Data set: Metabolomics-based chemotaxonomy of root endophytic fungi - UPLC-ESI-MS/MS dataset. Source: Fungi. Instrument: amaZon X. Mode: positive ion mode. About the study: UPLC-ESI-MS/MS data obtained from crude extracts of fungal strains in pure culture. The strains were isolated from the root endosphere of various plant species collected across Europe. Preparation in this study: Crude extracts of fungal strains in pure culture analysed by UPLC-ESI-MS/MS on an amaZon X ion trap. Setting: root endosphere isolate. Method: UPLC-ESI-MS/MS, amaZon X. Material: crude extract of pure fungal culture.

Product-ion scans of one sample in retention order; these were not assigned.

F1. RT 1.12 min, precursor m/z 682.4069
abundant (above 33% of base peak): 210.1237, 228.0884, 569.3118
less abundant (8-33%): 342.0538, 358.9593, 368.7718, 455.2733, 556.6613, 569.0288, 590.8683, 620.9281, 629.3563, 635.0737, 635.4755, 636.0026, 649.4307, 654.3216, 662.8660, 663.3068, 664.0509, 664.4051, 664.7464

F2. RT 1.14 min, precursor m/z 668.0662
abundant (above 33% of base peak): 210.1429, 214.0851, 555.2430, 556.2922
less abundant (8-33%): 196.1163, 228.2106, 259.1597, 473.2485, 495.3982, 613.3795, 620.8190, 621.9565, 623.5544, 625.9945, 632.1972, 640.6842, 643.8346, 644.7601, 646.5264, 648.0290, 649.2018, 650.0703

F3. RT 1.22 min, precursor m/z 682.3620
abundant (above 33% of base peak): 210.1097, 228.1161, 569.3508
less abundant (8-33%): 335.9737, 447.3069, 455.0681, 550.5540, 564.1158, 567.7382, 569.0903, 618.6807, 619.0137, 619.4642, 620.5455, 626.7136, 631.3345, 631.8068, 634.7726, 644.7103, 650.6780, 654.9296, 655.3373

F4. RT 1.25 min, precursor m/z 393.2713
abundant (above 33% of base peak): 268.1080, 269.1346
less abundant (8-33%): 148.9623, 185.0415, 211.1143, 251.1513, 267.0050, 267.2003, 283.1747, 309.1443, 317.9818, 328.9290, 331.9030, 335.2206, 336.3110, 355.0206, 375.2567, 376.2953
low abundance (below 8%): 268.2918, 279.9875, 303.1296, 371.1855

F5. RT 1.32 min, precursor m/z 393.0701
abundant (above 33% of base peak): 149.0172, 267.1641, 268.1321, 269.1447
less abundant (8-33%): 113.0467, 178.1011, 211.0733, 227.0820, 251.1390, 260.7876, 266.0732, 279.0813, 309.1014, 315.2307, 335.1897, 352.0750, 364.9505, 371.2564, 371.9284, 374.0342, 374.2249, 375.4111

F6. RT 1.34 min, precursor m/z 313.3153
abundant (above 33% of base peak): 123.0968, 217.0421, 244.1468, 256.9824, 257.2049, 284.0840, 291.1168, 293.1516, 295.0325, 296.1913
less abundant (8-33%): 108.9296, 163.1469, 174.9281, 195.1467, 229.0531, 266.1159, 267.0848, 268.9907, 292.3478, 294.1781, 297.0594, 297.2388

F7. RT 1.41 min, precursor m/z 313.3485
abundant (above 33% of base peak): 135.1737, 137.0959, 159.1139, 186.9283, 190.9283, 195.1783, 196.8658, 199.9002, 215.2718, 227.1470, 240.9595, 253.1801, 256.0250, 257.1427, 273.3066, 276.1780, 277.1468, 291.1818, 294.1039, 295.0383, 295.9960, 296.7623

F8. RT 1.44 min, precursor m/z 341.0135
abundant (above 33% of base peak): 135.1165, 163.0914, 227.1168, 232.9907, 245.2574, 265.1815, 297.0579, 320.9413, 321.2844, 322.1228, 323.0411
less abundant (8-33%): 109.1437, 132.9905, 134.1136, 189.1229, 215.1696, 257.1865, 271.2294, 280.7751, 298.0986, 304.9278, 311.1132

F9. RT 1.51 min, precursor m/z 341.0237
abundant (above 33% of base peak): 123.1543, 229.0661, 281.9145, 304.3073, 312.0375, 314.1980, 322.0931, 322.8572
less abundant (8-33%): 137.1015, 191.0425, 227.9818, 243.1064, 252.2407, 265.2462, 277.3273, 278.8366, 281.1359, 283.2045, 294.8482, 296.2096, 317.3383, 321.3354

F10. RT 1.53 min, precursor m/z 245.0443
abundant (above 33% of base peak): 119.0531, 120.0567, 121.0626, 161.1768, 175.1155, 186.0739, 199.0807, 200.0733, 201.0212, 203.0527, 209.0449, 215.9931, 217.0879, 222.2764, 225.0767, 226.0011, 226.2054, 227.1075, 233.9594
less abundant (8-33%): 123.1470, 200.2436, 215.1406

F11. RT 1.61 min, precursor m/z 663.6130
abundant (above 33% of base peak): 495.2514, 551.2577, 607.3301
less abundant (8-33%): 496.2370, 552.3004, 608.3750
low abundance (below 8%): 334.0897, 497.0328, 532.0250, 583.2092, 599.3336, 602.8663, 610.0223, 617.9235, 618.5602, 619.1293, 623.2474, 626.1283, 626.4937, 628.0066, 644.0184, 644.9451

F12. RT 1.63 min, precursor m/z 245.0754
abundant (above 33% of base peak): 120.0775, 187.0486, 201.1420, 209.2181, 215.0787, 217.1503, 225.1936
less abundant (8-33%): 117.0220, 136.9907, 155.0219, 175.0843, 177.0215, 180.9902, 189.1284, 197.7722, 199.1969, 199.8839, 200.1796, 202.1783, 210.0217, 212.0239, 227.0233

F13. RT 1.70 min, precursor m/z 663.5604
abundant (above 33% of base peak): 551.2750, 552.2396, 607.3483
less abundant (8-33%): 495.3016, 496.2056, 608.3151
low abundance (below 8%): 218.0262, 233.0530, 431.1781, 472.7718, 553.3079, 589.5530, 603.0945, 616.8822, 617.9267, 628.2804, 630.2946, 631.8655, 634.1154, 637.6262, 645.1305, 645.6734

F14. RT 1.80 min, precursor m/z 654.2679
abundant (above 33% of base peak): 196.1478, 409.1780, 513.6782, 533.8972, 541.2407, 592.9671, 610.9965, 634.6050, 634.8470
less abundant (8-33%): 310.1523, 334.1802, 352.4096, 441.2634, 459.2408, 512.8346, 540.9352, 555.3032, 571.2025, 594.0448, 611.4910, 644.1780, 647.6158

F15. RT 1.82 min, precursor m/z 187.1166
abundant (above 33% of base peak): 116.0529, 140.9259, 149.1468, 162.8337
less abundant (8-33%): 124.9607

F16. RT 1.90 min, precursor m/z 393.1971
abundant (above 33% of base peak): 267.0699, 268.1156
less abundant (8-33%): 145.0897, 148.9929, 183.1925, 199.0975, 213.2556, 251.2193, 253.0511, 269.1284, 334.0729, 335.1863, 351.9922, 366.8355, 374.0778, 375.1785, 376.4192, 377.2794
low abundance (below 8%): 149.9140, 173.1219, 258.9973, 339.0845

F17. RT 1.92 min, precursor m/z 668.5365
abundant (above 33% of base peak): 210.0584, 228.1044, 531.2432, 555.2451, 596.6890, 620.8417, 639.6785, 641.1037, 649.1862, 651.2724, 655.5654
less abundant (8-33%): 279.2094, 338.1904, 371.7717, 411.2094, 430.1041, 558.8979, 576.8049, 604.0530, 644.9014, 645.5159, 650.6746

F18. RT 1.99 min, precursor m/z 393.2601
abundant (above 33% of base peak): 268.1104, 269.0737
less abundant (8-33%): 149.0128, 150.0183, 171.0809, 173.0737, 199.0655, 211.0428, 249.1368, 251.1124, 253.1268, 258.9908, 261.2128, 265.2144, 267.1385, 322.1509, 323.0948, 335.1548, 356.8844, 375.2693, 376.2605, 377.3313

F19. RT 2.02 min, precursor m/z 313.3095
abundant (above 33% of base peak): 154.9906, 202.1467, 219.1656, 255.9809, 257.2358, 277.2576, 294.0635, 294.9012, 295.1678, 297.1848
less abundant (8-33%): 220.1783, 226.1967, 228.1469, 233.9928, 243.1250, 259.0532, 270.2406, 278.0413, 285.7573, 285.9788, 298.9740, 299.9908

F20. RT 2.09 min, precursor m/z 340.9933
abundant (above 33% of base peak): 184.0215, 229.0486, 265.1947, 266.1035, 319.1032, 322.1899, 323.2527
less abundant (8-33%): 109.1469, 131.0106, 173.0841, 203.1156, 204.0531, 217.1655, 221.1781, 231.1738, 243.1910, 255.1011, 268.0143, 295.0530, 322.9304, 324.2009, 325.0812

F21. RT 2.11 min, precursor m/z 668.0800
abundant (above 33% of base peak): 210.1510, 228.0097, 398.1786, 441.1955, 458.1174, 532.8035, 553.9960, 555.1714, 561.6471, 587.2407, 605.2109, 607.7184, 620.6516, 620.9742, 631.8344, 632.7877, 634.0430, 636.2408, 638.1647, 640.3370, 648.2624, 649.1730

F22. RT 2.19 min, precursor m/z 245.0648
abundant (above 33% of base peak): 120.0824, 186.1814, 209.1141, 215.1659, 216.1669, 225.0331
less abundant (8-33%): 115.1155, 132.9901, 147.0845, 161.0253, 171.9594, 173.1357, 175.1469, 197.0587, 198.2092, 200.2248, 201.0987, 202.0064, 207.1292, 216.9287, 217.1480, 226.9592

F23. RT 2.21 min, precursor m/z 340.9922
abundant (above 33% of base peak): 133.0477, 265.2123, 267.2650, 280.8965, 312.1028, 321.1674, 322.1924, 323.1281, 324.1272
less abundant (8-33%): 109.0769, 177.1999, 183.0549, 213.1570, 217.0536, 241.1474, 247.1673, 248.9904, 255.1677, 283.0344, 285.2049, 320.3080, 326.8196

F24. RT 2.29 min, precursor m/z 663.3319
abundant (above 33% of base peak): 551.2817, 607.3207
less abundant (8-33%): 495.1930, 496.2052, 552.2516, 567.3356, 608.2683
low abundance (below 8%): 336.2261, 522.0955, 552.7379, 571.9907, 577.9280, 606.8452, 609.7729, 617.5531, 620.8635, 623.6859, 627.0225, 641.3915, 645.8616, 646.2288, 646.6708

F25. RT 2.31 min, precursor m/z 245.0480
abundant (above 33% of base peak): 120.0512, 201.0889, 209.1038, 215.1354, 217.0464, 227.1088
less abundant (8-33%): 121.0841, 136.9283, 146.9612, 147.1492, 167.1469, 173.1583, 186.2047, 186.8999, 188.9010, 189.0261, 197.9907, 199.1938, 200.1562, 203.8971, 215.9906, 225.1602

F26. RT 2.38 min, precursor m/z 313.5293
abundant (above 33% of base peak): 137.0468, 227.1481, 239.1391, 252.2395, 257.2498, 295.2012, 295.9883, 297.1882, 311.2820
less abundant (8-33%): 109.1475, 131.0218, 195.0845, 220.0844, 224.1470, 248.0845, 253.0898, 268.8968, 271.1052, 277.1331, 285.3343, 290.8319, 293.8868

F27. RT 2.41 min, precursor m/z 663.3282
abundant (above 33% of base peak): 551.2269, 552.3265, 607.3123
less abundant (8-33%): 495.3073, 496.3067, 551.7717, 608.3472, 623.5332, 646.0139
low abundance (below 8%): 334.1925, 590.2421, 601.3831, 603.6488, 605.1156, 617.2605, 618.4304, 624.0197, 627.8127, 628.8184, 634.8876, 646.9593, 647.3447

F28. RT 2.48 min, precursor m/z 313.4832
abundant (above 33% of base peak): 123.0373, 156.0530, 225.1781, 267.1286, 276.8979, 294.1796, 296.3012, 297.1751
less abundant (8-33%): 109.1461, 184.0530, 185.1470, 211.1692, 222.0561, 223.1156, 227.0218, 238.1826, 247.9254, 257.2755, 268.0854, 270.2719, 277.1776, 295.1535

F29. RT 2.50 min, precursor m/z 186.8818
abundant (above 33% of base peak): 141.0216, 143.8513, 151.0218, 161.8509
less abundant (8-33%): 142.8636, 155.0200, 156.9581, 161.9753, 163.9905

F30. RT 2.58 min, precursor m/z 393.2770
abundant (above 33% of base peak): 268.0980, 269.1134
less abundant (8-33%): 148.9862, 156.0218, 196.1175, 197.0529, 211.1150, 225.0372, 241.1272, 251.0927, 258.9702, 265.1309, 267.1398, 280.0635, 283.1651, 292.9591, 328.8969, 330.1154, 335.1695, 352.2415, 375.2223, 376.2295

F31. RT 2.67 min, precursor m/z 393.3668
abundant (above 33% of base peak): 268.1242, 269.1046
less abundant (8-33%): 149.9235, 198.0502, 198.9521, 211.0215, 249.1444, 251.1038, 255.1157, 264.9648, 267.1198, 283.2975, 320.0218, 335.1821, 336.3986, 359.1504, 374.0908, 375.3690, 375.9790, 376.2189, 377.1073, 377.3042

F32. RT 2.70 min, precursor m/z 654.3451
abundant (above 33% of base peak): 210.2379, 382.2068, 401.8033, 531.8656, 541.1592, 544.3997, 563.8664, 575.1702, 575.4639, 583.2713, 590.1005, 598.6533, 599.4281, 603.7094, 605.2397, 606.8905, 607.5530, 616.1799, 627.9133, 631.7817, 634.6490, 635.2596

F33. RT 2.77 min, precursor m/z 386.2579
abundant (above 33% of base peak): 320.0815, 368.1091
less abundant (8-33%): 151.0986, 185.0916, 237.0822, 271.0215, 299.0398, 341.2373, 367.2150, 369.1335
low abundance (below 8%): 193.0216, 213.0028, 266.1470, 280.9295, 311.1472, 314.3693, 316.8034, 328.1407, 339.9758, 350.1992, 351.2443, 383.7584

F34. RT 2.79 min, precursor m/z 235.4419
abundant (above 33% of base peak): 119.1154, 161.0764, 175.0249, 176.0803, 179.1332, 185.0227, 189.0427, 189.9940, 190.9547, 191.1658, 193.1586, 203.0726, 207.1734, 207.8354, 215.2308, 217.0475, 217.2735
less abundant (8-33%): 129.0530, 139.0841, 185.1720, 187.9905, 206.8682

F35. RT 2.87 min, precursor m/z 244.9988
abundant (above 33% of base peak): 120.0336, 161.0687, 171.9996, 186.1212, 201.1184, 209.0201, 214.9840, 217.0870, 225.0213
less abundant (8-33%): 100.9280, 136.1155, 170.0841, 174.0217, 189.0077, 197.1459, 199.0364, 215.1820, 221.8752, 226.0391, 226.8378, 227.0904, 228.9681

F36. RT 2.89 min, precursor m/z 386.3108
abundant (above 33% of base peak): 320.0818, 326.9440, 368.0621, 369.1561
less abundant (8-33%): 147.0529, 193.0843, 237.1467, 271.0871, 278.1469, 296.0844, 321.1541, 329.1158, 341.9835, 346.0219, 350.1316, 354.2263, 356.9446, 363.7133, 364.0364, 364.7093, 367.2436, 368.2079

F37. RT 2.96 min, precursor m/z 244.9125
abundant (above 33% of base peak): 120.0245, 186.0858, 215.1006, 227.0421
less abundant (8-33%): 102.0836, 167.0546, 169.0845, 173.9273, 199.0511, 201.0025, 202.2090, 203.9323, 209.0797, 211.0219, 216.9953, 225.0483, 225.9671, 226.1201
low abundance (below 8%): 184.9576, 216.1148, 224.1151, 229.0546

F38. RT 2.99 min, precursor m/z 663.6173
abundant (above 33% of base peak): 551.2458, 607.2689
less abundant (8-33%): 495.2502, 496.2754, 552.2393, 608.3683, 618.1871
low abundance (below 8%): 334.0248, 335.0499, 336.8993, 352.2092, 496.0621, 497.1735, 599.1160, 607.8568, 609.3782, 617.2948, 625.5074, 627.0908, 627.6528, 638.1310, 644.8328

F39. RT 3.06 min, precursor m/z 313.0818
abundant (above 33% of base peak): 145.0668, 177.0025, 255.9962, 268.1183, 293.0538
less abundant (8-33%): 172.1935, 179.0861, 187.9284, 188.8379, 213.0376, 227.0673, 240.9502, 243.1787, 253.1375, 257.9846, 267.2983, 271.1801, 279.1280, 283.0924, 294.9350, 295.9281, 297.1592

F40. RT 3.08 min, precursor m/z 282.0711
abundant (above 33% of base peak): 121.1341, 163.1031, 180.0144, 201.9648, 245.1964, 247.1867, 263.1288, 263.9434, 265.1306
less abundant (8-33%): 143.0530, 149.0983, 176.9709, 188.1789, 208.0069, 211.9928, 218.8480, 221.0661, 225.0804, 226.0388, 261.9045, 264.1280, 264.7743

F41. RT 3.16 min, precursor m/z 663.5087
abundant (above 33% of base peak): 495.1800, 551.2877, 552.2661, 607.2769
less abundant (8-33%): 496.2431, 553.2311, 589.1020, 601.7693, 602.1737, 604.7546, 608.3058, 616.0758, 617.4968, 619.2328, 626.7098, 640.9630, 643.9658
low abundance (below 8%): 472.9415, 523.8345, 551.7424, 575.0918, 599.7689

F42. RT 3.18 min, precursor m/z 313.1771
abundant (above 33% of base peak): 187.1155, 227.0598, 233.9904, 237.1789, 255.8654, 257.1487, 267.1356, 276.3374, 283.9378, 289.7095, 293.1313, 295.1353, 296.1595, 297.2222
less abundant (8-33%): 135.0512, 168.9901, 236.8344, 253.8943, 284.1994, 285.9010, 293.8858, 300.9595

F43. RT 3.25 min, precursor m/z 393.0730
abundant (above 33% of base peak): 268.1651
less abundant (8-33%): 109.1467, 149.1142, 171.1156, 209.0475, 211.1888, 227.0978, 251.1615, 258.9441, 262.0370, 267.1265, 269.1157, 278.9870, 323.1716, 335.1049, 346.9562, 364.0269, 375.1626, 376.1877, 377.1848
low abundance (below 8%): 297.1263, 329.0219

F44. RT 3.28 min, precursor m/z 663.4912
abundant (above 33% of base peak): 495.2412, 551.2748, 552.2534, 607.3348, 608.1328
less abundant (8-33%): 282.0027, 496.1642, 546.9283, 553.1976, 608.3569, 608.8990, 616.6213, 618.2634, 623.7200, 626.6960, 644.9894
low abundance (below 8%): 209.0530, 472.1781, 487.1468, 605.8203, 615.8060, 634.2104

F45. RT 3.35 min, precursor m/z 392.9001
abundant (above 33% of base peak): 149.0400, 268.1753, 269.1824
less abundant (8-33%): 150.9533, 166.9416, 169.1075, 173.0570, 177.1160, 199.0284, 211.0756, 248.7406, 251.0837, 261.9152, 267.0348, 279.0033, 312.9908, 333.0764, 360.8768, 375.0395, 376.2790, 377.3524, 377.9905

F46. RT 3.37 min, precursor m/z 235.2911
abundant (above 33% of base peak): 107.0841, 131.0393, 144.9123, 157.8036, 159.0262, 161.1071, 173.0532, 174.1432, 175.0915, 176.0214, 185.0389, 187.0215, 189.1719, 189.9081, 191.0448, 205.0582, 205.1985, 206.1155, 215.0186, 217.0274, 231.9279, 232.2304

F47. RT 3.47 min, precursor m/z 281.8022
abundant (above 33% of base peak): 205.0508, 247.2358, 262.1068, 263.2529, 265.1582
less abundant (8-33%): 121.0428, 124.8706, 149.1146, 187.0215, 196.0203, 202.0670, 203.1064, 218.9863, 221.0046, 234.1953, 234.8178, 237.2745, 238.0376, 245.0457, 251.0844, 264.0054, 266.0886

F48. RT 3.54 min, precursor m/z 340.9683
abundant (above 33% of base peak): 279.9922, 281.9117, 285.2192, 295.1636, 322.1290
less abundant (8-33%): 137.0984, 157.1156, 163.1621, 223.2094, 227.2405, 229.1679, 233.0761, 239.9905, 242.1063, 247.9618, 250.0843, 267.1053, 279.1186, 305.3788, 320.9892, 321.1680, 322.3099

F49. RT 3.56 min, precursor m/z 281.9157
abundant (above 33% of base peak): 149.1158, 180.0458, 218.9596, 238.0569, 247.2834, 263.1586, 265.2155
less abundant (8-33%): 100.9904, 133.1129, 135.1069, 151.0212, 163.1217, 192.8973, 216.8949, 219.1436, 220.9512, 223.1045, 236.2738, 245.2079, 249.0825, 263.9585, 264.2052

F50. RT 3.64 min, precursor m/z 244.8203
abundant (above 33% of base peak): 120.0171, 186.1974, 201.1035, 215.0613, 225.0829, 226.2292
less abundant (8-33%): 128.1467, 131.0528, 135.0216, 161.1460, 173.0999, 175.1775, 187.0539, 197.8343, 198.1516, 199.1200, 203.9910, 217.0624, 242.9911
low abundance (below 8%): 125.0824, 154.0209, 209.1538

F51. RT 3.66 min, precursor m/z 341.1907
abundant (above 33% of base peak): 321.1475, 322.1959
less abundant (8-33%): 152.9970, 171.1234, 175.0216, 188.1001, 193.0216, 198.0217, 225.1152, 231.1467, 237.1156, 265.1182, 290.9598, 293.0068, 296.9557, 309.0440, 310.0596, 311.9910, 314.0735, 323.2153, 325.1027, 334.0845

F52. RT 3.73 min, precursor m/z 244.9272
abundant (above 33% of base peak): 120.0777, 186.1127, 217.0806, 225.0883
less abundant (8-33%): 121.1326, 128.0915, 161.1469, 172.9281, 173.9901, 181.0219, 183.1153, 188.0213, 191.0372, 198.9319, 200.1756, 200.9689, 211.8110, 215.1264, 222.0528, 226.8847, 227.2066, 228.1151

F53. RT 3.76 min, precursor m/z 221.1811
abundant (above 33% of base peak): 122.0457, 161.9280, 177.1781, 184.0844, 190.9283, 193.0839, 198.0538
less abundant (8-33%): 126.8956, 135.8971, 137.0206, 148.0216, 158.8964, 203.0532, 203.8027

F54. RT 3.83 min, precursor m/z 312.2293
abundant (above 33% of base peak): 145.0525, 176.9907, 188.0189
less abundant (8-33%): 178.0451
low abundance (below 8%): 117.0413, 146.0426, 175.0520, 176.0785, 189.0620, 205.9937, 283.0718, 294.0414

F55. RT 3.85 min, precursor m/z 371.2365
abundant (above 33% of base peak): 133.1580, 205.0983, 236.0030, 241.0564, 258.9800, 283.1182, 326.0275, 327.1704, 334.0533, 343.9887, 352.8978, 353.1652, 355.1136
less abundant (8-33%): 129.0227, 134.0843, 146.9645, 274.0563, 295.9785, 312.0350, 313.3083, 348.3442, 350.6785

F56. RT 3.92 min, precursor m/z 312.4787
abundant (above 33% of base peak): 145.0112, 177.0062, 188.0294, 292.9861, 295.0273
less abundant (8-33%): 178.0845, 213.1298, 218.9884, 227.0219, 231.0427, 240.0374, 256.1728, 257.1495, 268.0863, 269.2719, 270.2095, 271.0225, 274.9603, 277.1878, 283.0076, 283.2557, 294.0563

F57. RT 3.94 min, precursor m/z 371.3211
abundant (above 33% of base peak): 129.0291, 147.0064, 320.9548, 327.0746, 355.1127
less abundant (8-33%): 111.0548, 133.0819, 259.0599, 306.9944, 309.1441, 312.9821, 327.2471, 328.1152, 334.2757, 337.9963, 341.9735, 347.6655, 352.0382, 352.8291, 353.1931, 353.8788, 354.3739

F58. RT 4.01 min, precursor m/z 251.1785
abundant (above 33% of base peak): 190.0879, 191.0196, 203.0591, 209.1120, 215.0625, 231.1160, 232.1660, 233.0210
less abundant (8-33%): 132.0530, 132.9280, 135.0218, 149.0460, 158.0221, 173.9594, 177.0875, 179.0219, 192.0538, 203.9282, 206.0547, 225.9280, 226.7671, 235.9298

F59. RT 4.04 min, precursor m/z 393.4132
abundant (above 33% of base peak): 268.1641, 269.1659, 376.1663
less abundant (8-33%): 134.0842, 198.9983, 227.1909, 249.0530, 251.1150, 258.9756, 263.0220, 267.1382, 295.1294, 311.1404, 320.8979, 325.0506, 347.1487, 351.9525, 365.0301, 374.9893, 375.1985, 375.7672, 377.4199

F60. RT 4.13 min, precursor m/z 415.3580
abundant (above 33% of base peak): 133.1057, 177.1163, 217.9514, 220.8702, 231.9005, 320.0315, 327.0323, 342.1115, 350.9942, 371.3171, 372.1057, 386.9711, 388.0645, 395.3301, 395.9748, 397.1012, 398.0177, 399.1790, 408.7725
less abundant (8-33%): 309.1053, 355.9938, 361.0218

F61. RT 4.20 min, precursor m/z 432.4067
abundant (above 33% of base peak): 403.0773, 415.1919
less abundant (8-33%): 230.9455, 369.0101, 387.1113, 389.1466, 394.9702, 407.0828, 414.0121
low abundance (below 8%): 227.2319, 311.1922, 327.1157, 335.3691, 366.3952, 390.7404, 397.1548, 404.1691, 409.7684, 413.1899, 414.3189, 416.0545, 417.2497

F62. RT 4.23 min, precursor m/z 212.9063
abundant (above 33% of base peak): 175.0845, 193.0498
less abundant (8-33%): 111.0521, 183.0974
low abundance (below 8%): 114.0177, 193.8229, 195.1417

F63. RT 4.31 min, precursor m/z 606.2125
abundant (above 33% of base peak): 517.9788, 561.9611
less abundant (8-33%): 490.1106, 519.0390, 562.9712
low abundance (below 8%): 491.0250, 492.0848, 517.0100, 519.9904, 533.9325, 543.9446, 560.8904, 563.9919, 587.0017, 589.9357
